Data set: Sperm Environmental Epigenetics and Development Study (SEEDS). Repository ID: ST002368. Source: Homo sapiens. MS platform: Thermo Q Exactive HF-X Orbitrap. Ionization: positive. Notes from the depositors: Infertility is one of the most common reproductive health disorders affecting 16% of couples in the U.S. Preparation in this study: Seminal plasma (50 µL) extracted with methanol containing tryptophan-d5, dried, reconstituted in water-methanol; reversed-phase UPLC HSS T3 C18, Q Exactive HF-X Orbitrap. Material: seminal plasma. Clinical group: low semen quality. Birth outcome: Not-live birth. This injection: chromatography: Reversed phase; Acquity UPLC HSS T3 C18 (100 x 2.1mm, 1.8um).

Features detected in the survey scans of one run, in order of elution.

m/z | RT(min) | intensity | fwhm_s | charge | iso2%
244.1292 | 0.50 | 1.8e7 | 3 | - | -
130.0861 | 0.50 | 1.6e7 | 6 | - | -
131.5833 | 0.50 | 1.1e7 | 3 | - | -
202.1187 | 0.50 | 7.6e6 | 3 | - | -
205.1377 | 0.50 | 6.9e6 | 3 | - | -
232.9282 | 0.50 | 6.4e6 | 4 | - | -
157.0973 | 0.50 | 6.1e6 | 3 | - | -
308.2179 | 0.50 | 5.5e6 | 6 | 1 | -
166.6366 | 0.50 | 5.3e6 | 7 | - | -
226.1181 | 0.50 | 4.9e6 | 4 | - | -
185.0922 | 0.50 | 4.7e6 | 3 | - | -
227.1027 | 0.50 | 4.5e6 | 3 | - | -
214.9176 | 0.50 | 4.4e6 | 4 | - | -
187.1078 | 0.50 | 4.0e6 | 3 | - | -
88.9526 | 0.50 | 3.7e6 | 5 | - | -
284.1717 | 0.50 | 3.3e6 | 4 | - | -
127.1231 | 0.50 | 2.9e6 | 31 | - | -
161.1286 | 0.50 | 2.5e6 | 6 | - | -
114.0551 | 0.50 | 1.3e6 | 31 | - | -
202.1914 | 0.50 | 1.1e6 | 5 | - | -
144.1021 | 0.50 | 9.0e5 | 9 | - | -
133.0973 | 0.52 | 2.1e7 | 3 | - | -
129.1024 | 0.52 | 1.6e7 | 4 | - | -
116.0707 | 0.52 | 1.4e7 | 4 | - | -
131.0897 | 0.52 | 1.3e7 | 3 | - | -
262.1397 | 0.52 | 1.1e7 | 3 | - | -
156.0766 | 0.52 | 6.3e6 | 4 | - | -
214.1016 | 0.52 | 4.9e6 | 3 | - | -
406.3024 | 0.52 | 1.6e6 | 5 | - | -
272.9442 | 0.54 | 3.2e6 | 4 | - | -
218.1864 | 0.54 | 1.4e6 | 5 | - | -
312.8884 | 0.55 | 4.6e6 | 4 | - | -
225.2050 | 0.55 | 4.4e6 | 5 | - | -
155.0792 | 0.55 | 3.0e6 | 4 | - | -
314.8853 | 0.55 | 2.9e6 | 3 | - | -
99.0419 | 0.55 | 2.8e6 | 7 | - | -
83.0216 | 0.55 | 2.4e6 | 4 | - | -
113.0213 | 0.55 | 8.3e5 | 4 | - | -
283.1376 | 0.57 | 5.2e6 | 5 | - | -
170.0982 | 0.57 | 3.6e6 | 5 | - | -
